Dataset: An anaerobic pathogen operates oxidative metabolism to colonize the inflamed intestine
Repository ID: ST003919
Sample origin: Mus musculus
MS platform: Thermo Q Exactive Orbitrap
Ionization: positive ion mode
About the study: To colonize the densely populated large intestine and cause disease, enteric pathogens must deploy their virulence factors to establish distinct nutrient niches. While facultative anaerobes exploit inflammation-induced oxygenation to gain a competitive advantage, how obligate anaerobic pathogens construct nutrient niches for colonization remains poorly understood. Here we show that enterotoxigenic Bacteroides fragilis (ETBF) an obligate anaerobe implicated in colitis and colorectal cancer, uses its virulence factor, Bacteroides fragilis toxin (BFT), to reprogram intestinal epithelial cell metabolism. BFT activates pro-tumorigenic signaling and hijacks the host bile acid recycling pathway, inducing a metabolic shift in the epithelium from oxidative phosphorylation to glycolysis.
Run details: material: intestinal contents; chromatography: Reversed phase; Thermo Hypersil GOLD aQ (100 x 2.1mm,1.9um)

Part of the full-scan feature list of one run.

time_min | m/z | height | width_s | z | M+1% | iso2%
1.40 | 196.7956 | 9.7e5 | 2 | - | - | -
1.40 | 273.0844 | 7.4e5 | 1 | - | - | -
1.40 | 239.6202 | 7.3e5 | 2 | - | - | -
1.40 | 247.1289 | 5.3e6 | 2 | 1 | 16 | -
1.40 | 190.1076 | 4.6e6 | 2 | 1 | 9 | -
1.40 | 331.1612 | 3.2e6 | 2 | 1 | 16 | -
1.40 | 345.1769 | 2.3e6 | 2 | - | - | -
1.40 | 296.0991 | 2.3e6 | 2 | - | - | -
1.40 | 359.1924 | 2.2e6 | 2 | - | - | -
1.40 | 294.6895 | 2.1e6 | 2 | 2 | 23 | -
1.40 | 273.1194 | 2.0e6 | 2 | - | - | -
1.40 | 186.1183 | 1.6e6 | 2 | - | - | -
1.40 | 244.1294 | 1.5e6 | 2 | - | - | -
1.40 | 404.2140 | 1.4e6 | 2 | - | - | -
1.40 | 210.0624 | 1.4e6 | 2 | - | - | -
1.40 | 258.1450 | 1.4e6 | 2 | - | - | -
1.40 | 343.1613 | 1.4e6 | 3 | - | - | -
1.40 | 202.5970 | 1.4e6 | 2 | 2 | 31 | -
1.40 | 168.0657 | 1.3e6 | 2 | - | - | -
1.40 | 286.0969 | 1.3e6 | 2 | - | - | -
1.40 | 297.1446 | 1.2e6 | 2 | - | - | -
1.40 | 231.1341 | 1.1e6 | 2 | - | - | -
1.40 | 212.0919 | 1.1e6 | 2 | - | - | -
1.40 | 203.1392 | 1.1e6 | 2 | - | - | -
1.40 | 204.1345 | 1.0e6 | 4 | - | - | -
1.40 | 233.1392 | 9.8e5 | 2 | - | - | -
1.40 | 356.1927 | 9.5e5 | 2 | - | - | -
1.40 | 138.0430 | 9.1e5 | 2 | - | - | -
1.40 | 305.1343 | 9.0e5 | 2 | - | - | -
1.40 | 192.0882 | 8.6e5 | 2 | - | - | -
1.40 | 286.1398 | 8.4e5 | 3 | - | - | -
1.40 | 384.1878 | 8.2e5 | 3 | - | - | -
1.40 | 260.1606 | 7.9e5 | 2 | - | - | -
1.40 | 276.1556 | 7.8e5 | 2 | - | - | -
1.40 | 298.1147 | 7.8e5 | 2 | - | - | -
1.40 | 312.1554 | 7.7e5 | 2 | - | - | -
1.40 | 287.1351 | 7.4e5 | 3 | - | - | -
1.40 | 320.1454 | 7.3e5 | 2 | - | - | -
1.40 | 198.0763 | 7.3e5 | 2 | - | - | -
1.40 | 190.1187 | 7.2e5 | 2 | - | - | -
1.40 | 215.0930 | 7.2e5 | 2 | - | - | -
1.40 | 189.1236 | 7.3e6 | 2 | 1 | 9 | -
1.40 | 160.0606 | 7.0e6 | 2 | 1 | 5 | -
1.40 | 246.1272 | 6.3e6 | 2 | 2 | 21 | -
1.40 | 155.0816 | 5.3e6 | 2 | 1 | 9 | -
1.40 | 195.1236 | 4.9e6 | 2 | 2 | 14 | -
1.40 | 188.0919 | 4.7e6 | 2 | 1 | 11 | -
1.40 | 181.1261 | 4.5e6 | 3 | - | - | -
1.40 | 159.1130 | 4.5e6 | 2 | 2 | 15 | -
1.40 | 254.0885 | 4.2e6 | 2 | 1 | 13 | -
1.40 | 194.6316 | 4.1e6 | 2 | 2 | 16 | -
1.40 | 231.0977 | 4.0e6 | 2 | 1 | 8 | -
1.40 | 174.1183 | 3.8e6 | 2 | 2 | 27 | -
1.40 | 153.0409 | 3.6e6 | 2 | - | - | -
1.40 | 288.6586 | 3.4e6 | 2 | 2 | 31 | -
1.40 | 215.1393 | 3.3e6 | 3 | 1 | 10 | -
1.40 | 345.1406 | 3.2e6 | 2 | 1 | 14 | -
1.40 | 143.1181 | 3.1e6 | 2 | - | - | -
1.40 | 168.1133 | 3.0e6 | 2 | - | - | -
1.40 | 374.2398 | 2.7e6 | 2 | 1 | 17 | -
1.40 | 302.1347 | 2.7e6 | 2 | 1 | 13 | -
1.40 | 347.2290 | 2.7e6 | 2 | 1 | 18 | -
1.40 | 317.2184 | 2.4e6 | 2 | - | - | -
1.40 | 187.6237 | 2.4e6 | 2 | 2 | 24 | -
1.40 | 315.1663 | 2.2e6 | 2 | - | - | -
1.40 | 389.2395 | 2.1e6 | 2 | 1 | 18 | 22
1.40 | 362.0860 | 1.9e6 | 2 | - | - | -
1.40 | 285.1558 | 1.9e6 | 2 | - | - | -
1.40 | 256.0928 | 1.9e6 | 2 | - | - | -
1.40 | 175.1079 | 1.9e6 | 2 | - | - | -
1.40 | 331.1248 | 1.8e6 | 2 | - | - | -
1.40 | 240.0980 | 1.7e6 | 2 | - | - | -
1.40 | 364.1979 | 1.7e6 | 2 | 1 | 20 | -
1.40 | 202.1188 | 1.6e6 | 2 | - | - | -
1.40 | 309.0750 | 1.6e6 | 2 | - | - | -
1.40 | 256.1293 | 1.6e6 | 2 | - | - | -
1.40 | 147.1129 | 1.5e6 | 2 | - | - | -
1.40 | 318.1297 | 1.5e6 | 2 | - | - | -
1.40 | 388.2554 | 1.5e6 | 2 | - | - | -
1.40 | 126.0914 | 1.4e6 | 2 | - | - | -
1.40 | 188.1158 | 1.3e6 | 2 | - | - | -
1.40 | 199.1079 | 1.3e6 | 2 | - | - | -
1.40 | 174.1127 | 1.1e6 | 2 | - | - | -
1.40 | 102.0551 | 1.1e6 | 2 | - | - | -
1.40 | 171.1130 | 1.1e6 | 2 | - | - | -
1.40 | 173.1399 | 1.1e6 | 2 | - | - | -
1.40 | 274.1033 | 1.0e6 | 2 | - | - | -
1.40 | 260.1242 | 9.7e5 | 2 | - | - | -
1.40 | 97.0763 | 9.1e5 | 2 | - | - | -
1.40 | 375.2239 | 8.4e5 | 2 | - | - | -
1.40 | 226.0712 | 8.2e5 | 2 | - | - | -
1.40 | 176.5902 | 8.0e5 | 2 | - | - | -
1.40 | 317.1608 | 8.0e5 | 2 | - | - | -
1.40 | 252.1450 | 8.0e5 | 2 | - | - | -
1.40 | 338.0748 | 7.9e5 | 2 | - | - | -
1.40 | 254.1136 | 7.9e5 | 3 | - | - | -
1.40 | 238.1475 | 7.9e5 | 3 | - | - | -
1.40 | 205.1262 | 7.8e5 | 2 | - | - | -
1.40 | 213.0871 | 7.8e5 | 2 | - | - | -
1.40 | 151.0580 | 7.8e5 | 1 | - | - | -
